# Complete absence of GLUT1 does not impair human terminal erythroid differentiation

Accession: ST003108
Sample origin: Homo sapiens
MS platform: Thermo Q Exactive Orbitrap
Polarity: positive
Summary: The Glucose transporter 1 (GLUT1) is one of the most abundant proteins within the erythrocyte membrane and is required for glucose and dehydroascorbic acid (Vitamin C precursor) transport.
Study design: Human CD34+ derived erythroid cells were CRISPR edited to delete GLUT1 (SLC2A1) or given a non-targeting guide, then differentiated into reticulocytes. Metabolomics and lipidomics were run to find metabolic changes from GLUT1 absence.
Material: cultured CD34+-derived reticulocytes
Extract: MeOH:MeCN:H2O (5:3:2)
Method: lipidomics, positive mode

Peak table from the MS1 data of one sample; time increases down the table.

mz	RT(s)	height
420.246	5	7.2e3
1095.324	9	9.4e3
1097.318	9	8.0e3
141.005	10	7.1e3
278.881	19	2.2e5
200.041	19	2.1e5
207.050	19	2.0e5
182.902	19	2.0e5
370.868	19	1.9e5
419.970	21	2.2e5
332.912	21	1.8e5
664.115	21	1.7e5
400.941	21	1.7e5
178.058	21	1.5e5
422.922	21	1.4e5
397.989	21	1.3e5
214.180	22	2.3e5
387.097	22	2.3e5
342.878	22	2.1e5
379.131	22	2.1e5
206.055	22	1.7e5
545.958	22	1.6e5
222.029	22	1.5e5
613.159	22	1.2e5
489.114	22	1.1e5
395.205	22	9.1e4
272.017	23	2.3e5
428.036	23	2.2e5
523.314	23	2.0e5
378.959	23	1.6e5
304.066	23	1.5e5
212.043	23	1.4e5
130.086	23	1.3e5
255.112	23	1.2e5
253.085	23	1.1e5
247.004	23	1.0e5
274.013	23	9.3e4
337.140	23	7.0e4
276.071	23	6.6e4
352.222	23	5.4e4
